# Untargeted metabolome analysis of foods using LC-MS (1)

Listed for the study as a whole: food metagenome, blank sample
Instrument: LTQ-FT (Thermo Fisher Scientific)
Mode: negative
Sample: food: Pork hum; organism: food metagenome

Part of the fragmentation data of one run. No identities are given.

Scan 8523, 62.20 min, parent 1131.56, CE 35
[[577.39, 268] [677.57, 999] [715.27, 102] [726.98, 282] [931.58, 354] [964.58, 142] [968.61, 80] [969.60, 458] [1051.54, 528] [1077.57, 462] [1086.64, 599] [1088.80, 195] [1089.63, 857] [1111.97, 494] [1127.98, 172]]

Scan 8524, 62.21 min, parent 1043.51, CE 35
[[527.62, 191] [539.51, 162] [749.44, 999] [763.60, 156] [855.89, 696] [863.58, 487] [881.64, 353] [882.60, 248] [927.31, 118] [955.43, 89] [968.29, 100] [981.43, 169] [983.00, 125] [984.70, 376] [985.50, 198] [997.71, 370] [998.93, 382] [999.72, 582] [1024.80, 388] [1025.58, 483]]

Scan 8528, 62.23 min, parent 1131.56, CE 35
[[533.37, 55] [577.51, 252] [616.42, 129] [629.65, 32] [677.27, 999] [723.59, 29] [793.21, 116] [867.40, 154] [942.12, 70] [949.67, 50] [955.33, 112] [985.64, 131] [1031.64, 220] [1087.74, 91] [1112.93, 106] [1113.84, 54]]

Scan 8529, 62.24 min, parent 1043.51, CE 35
[[421.36, 405] [483.55, 395] [547.08, 279] [567.73, 269] [607.60, 320] [713.82, 386] [850.74, 785] [895.15, 430] [908.42, 235] [915.16, 47] [927.36, 61] [953.78, 311] [954.55, 350] [955.46, 391] [963.14, 134] [985.22, 133] [998.26, 550] [1000.30, 152] [1012.57, 999] [1021.15, 976]]

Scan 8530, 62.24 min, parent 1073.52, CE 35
[[538.26, 399] [605.31, 354] [635.24, 260] [654.95, 201] [682.62, 95] [730.74, 206] [749.69, 999] [773.35, 511] [801.99, 102] [912.69, 310] [919.14, 417] [956.31, 95] [959.47, 369] [1006.34, 110] [1014.76, 370] [1016.80, 173] [1037.67, 465] [1039.55, 935] [1041.44, 275] [1042.73, 124] [1056.71, 238] [1057.71, 682]]

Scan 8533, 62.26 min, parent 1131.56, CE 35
[[408.46, 67] [446.21, 97] [447.51, 91] [473.52, 180] [577.73, 213] [677.45, 512] [845.64, 114] [853.64, 113] [875.58, 209] [1014.38, 133] [1020.36, 108] [1031.77, 66] [1049.07, 98] [1051.90, 153] [1068.67, 211] [1089.97, 103] [1096.42, 480] [1112.67, 565] [1113.51, 999]]

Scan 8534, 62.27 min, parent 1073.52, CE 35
[[735.40, 235] [745.61, 181] [811.43, 41] [857.32, 113] [887.73, 300] [925.76, 98] [945.60, 252] [959.53, 171] [1016.19, 999] [1031.80, 319] [1039.52, 240] [1040.61, 131] [1054.54, 453] [1057.10, 86]]

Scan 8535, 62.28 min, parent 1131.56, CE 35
[[577.35, 126] [578.60, 236] [658.39, 452] [678.73, 468] [781.15, 484] [806.71, 999] [881.24, 283] [958.43, 103] [990.63, 132] [1052.96, 111] [1073.13, 235] [1110.05, 156] [1113.23, 243] [1114.79, 195]]

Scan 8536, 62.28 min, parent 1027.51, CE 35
[[965.41, 20] [983.53, 999]]

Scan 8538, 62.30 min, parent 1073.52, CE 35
[[657.90, 447] [713.54, 183] [858.72, 68] [902.43, 87] [930.69, 755] [935.30, 763] [957.99, 726] [965.95, 208] [1009.64, 93] [1014.97, 234] [1018.55, 56] [1031.37, 999] [1031.98, 425] [1037.64, 472] [1055.98, 766] [1056.58, 218]]

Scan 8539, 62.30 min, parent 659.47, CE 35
[[204.85, 22] [241.06, 38] [293.31, 22] [329.34, 999] [337.31, 73] [465.36, 58] [477.30, 21] [490.13, 52] [567.25, 52] [587.58, 30] [598.09, 28] [613.40, 53] [615.31, 42] [617.47, 47] [619.60, 23] [623.12, 98] [640.99, 126]]

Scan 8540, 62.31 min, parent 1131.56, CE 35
[[605.48, 174] [678.64, 127] [992.28, 257] [1052.37, 163] [1074.80, 273] [1088.46, 142] [1095.90, 423] [1101.32, 225] [1110.17, 999]]

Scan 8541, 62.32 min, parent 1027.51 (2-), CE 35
[[965.59, 24] [983.53, 999]]

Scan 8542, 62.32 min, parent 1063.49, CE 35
[[298.33, 83] [570.85, 163] [700.17, 33] [724.66, 74] [734.48, 86] [777.20, 48] [838.54, 160] [922.82, 24] [939.61, 43] [943.86, 53] [983.61, 221] [1001.29, 28] [1027.46, 999] [1044.74, 67]]

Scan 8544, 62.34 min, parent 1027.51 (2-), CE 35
[[983.52, 999]]

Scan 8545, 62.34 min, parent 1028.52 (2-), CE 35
[[983.55, 999] [984.56, 618]]

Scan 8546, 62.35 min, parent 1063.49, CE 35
[[579.48, 25] [724.33, 125] [737.30, 36] [751.12, 90] [889.81, 36] [917.72, 25] [922.76, 80] [978.37, 44] [983.48, 179] [1022.07, 120] [1027.50, 999] [1041.24, 123]]

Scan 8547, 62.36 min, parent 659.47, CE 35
[[253.32, 23] [291.39, 24] [311.39, 20] [329.26, 999] [347.11, 35] [385.49, 22] [391.08, 43] [405.45, 37] [462.90, 54] [476.40, 40] [487.17, 43] [537.38, 72] [540.16, 32] [567.36, 47] [569.19, 120] [570.46, 28] [579.36, 180] [597.80, 39] [613.33, 27] [615.45, 55] [623.47, 47] [627.19, 72] [629.44, 38] [641.37, 412] [659.18, 52]]

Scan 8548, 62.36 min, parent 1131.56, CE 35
[[677.78, 165] [678.44, 94] [803.87, 69] [808.07, 254] [958.23, 54] [969.79, 194] [973.49, 130] [1019.61, 97] [1031.75, 394] [1052.16, 111] [1057.52, 89] [1070.40, 136] [1072.65, 390] [1079.11, 999] [1087.67, 53] [1102.57, 135] [1113.97, 774]]

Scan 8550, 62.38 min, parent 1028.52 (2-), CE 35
[[983.56, 999] [984.53, 331]]

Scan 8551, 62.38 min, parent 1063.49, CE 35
[[521.46, 159] [648.66, 258] [962.33, 37] [997.49, 30] [1005.44, 319] [1019.12, 42] [1019.78, 24] [1027.45, 999] [1041.24, 116]]

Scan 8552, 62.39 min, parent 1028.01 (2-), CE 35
[[983.54, 999] [984.47, 41] [1978.54, 54]]

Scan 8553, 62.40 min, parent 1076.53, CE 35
[[614.07, 148] [667.44, 249] [675.04, 123] [746.47, 193] [840.21, 89] [881.93, 86] [956.56, 158] [978.56, 92] [996.69, 353] [1009.00, 171] [1009.66, 123] [1017.10, 38] [1031.29, 149] [1032.58, 313] [1053.02, 551] [1062.30, 999]]

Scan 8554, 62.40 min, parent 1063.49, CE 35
[[918.52, 153] [1005.45, 89] [1020.64, 430] [1028.07, 999] [1028.71, 721] [1042.64, 300] [1046.59, 373]]

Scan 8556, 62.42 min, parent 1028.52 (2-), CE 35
[[983.54, 999] [984.57, 635] [1980.01, 24]]

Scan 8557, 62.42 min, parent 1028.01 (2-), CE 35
[[983.53, 999] [984.57, 46]]

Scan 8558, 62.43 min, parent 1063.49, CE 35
[[614.77, 91] [881.36, 692] [908.76, 86] [918.34, 183] [949.54, 97] [976.62, 328] [984.73, 75] [985.51, 74] [1006.43, 119] [1027.91, 999] [1028.72, 501] [1045.98, 631]]

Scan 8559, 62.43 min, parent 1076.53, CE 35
[[328.95, 490] [538.43, 152] [913.19, 67] [984.76, 81] [987.96, 223] [990.79, 209] [1004.11, 999] [1016.13, 618] [1031.10, 472] [1032.52, 656] [1038.56, 301] [1053.38, 388] [1055.07, 77] [1058.37, 204]]

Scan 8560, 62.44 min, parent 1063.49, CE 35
[[739.38, 150] [836.69, 68] [854.78, 505] [906.41, 501] [948.67, 477] [986.66, 359] [1029.80, 999] [1034.24, 468] [1042.76, 84] [1047.69, 243]]

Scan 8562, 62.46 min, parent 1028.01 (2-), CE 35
[[983.57, 999] [984.58, 41]]

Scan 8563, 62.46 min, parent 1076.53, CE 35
[[532.28, 813] [674.57, 410] [713.68, 94] [978.45, 342] [987.77, 317] [994.79, 312] [1017.76, 540] [1028.22, 106] [1029.41, 562] [1030.98, 159] [1031.82, 549] [1032.51, 937] [1037.90, 496] [1038.50, 472] [1053.75, 653] [1058.47, 999]]

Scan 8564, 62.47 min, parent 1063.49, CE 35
[[858.47, 246] [918.42, 104] [981.62, 338] [1028.43, 999] [1046.60, 764]]

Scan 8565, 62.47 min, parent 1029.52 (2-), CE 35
[[983.80, 385] [984.61, 999] [985.55, 665] [986.69, 94]]

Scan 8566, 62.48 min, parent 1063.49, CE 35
[[397.72, 340] [475.34, 72] [987.25, 342] [993.24, 448] [1005.60, 212] [1021.44, 999] [1022.48, 84] [1028.49, 444] [1029.16, 127] [1030.10, 69] [1046.52, 283] [1047.50, 188]]

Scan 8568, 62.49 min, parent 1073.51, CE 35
[[397.21, 60] [423.51, 65] [829.28, 277] [865.68, 243] [926.82, 70] [983.68, 101] [1005.57, 387] [1014.55, 285] [1037.59, 574] [1054.59, 999] [1055.23, 200]]

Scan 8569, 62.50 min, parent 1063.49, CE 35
[[342.02, 61] [574.68, 644] [684.29, 120] [755.95, 107] [765.38, 146] [919.54, 528] [1003.75, 243] [1004.57, 321] [1015.38, 95] [1021.89, 168] [1027.31, 361] [1028.42, 208] [1033.41, 999] [1043.50, 215]]

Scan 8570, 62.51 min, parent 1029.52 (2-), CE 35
[[966.46, 27] [967.54, 21] [983.71, 219] [984.59, 926] [985.50, 999] [986.57, 113]]

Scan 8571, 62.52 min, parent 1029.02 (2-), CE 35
[[983.56, 364] [984.54, 999] [985.52, 106]]

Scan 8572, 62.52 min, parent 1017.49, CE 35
[[329.47, 230] [739.21, 158] [917.60, 72] [955.35, 737] [986.75, 256] [997.28, 999] [999.99, 178]]

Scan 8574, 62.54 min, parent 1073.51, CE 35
[[713.59, 80] [729.92, 91] [746.62, 67] [777.65, 89] [865.96, 154] [892.68, 124] [933.42, 164] [955.82, 505] [957.23, 39] [1011.99, 60] [1027.34, 156] [1029.02, 54] [1029.73, 85] [1037.48, 999] [1038.51, 73] [1054.43, 54] [1055.70, 449]]
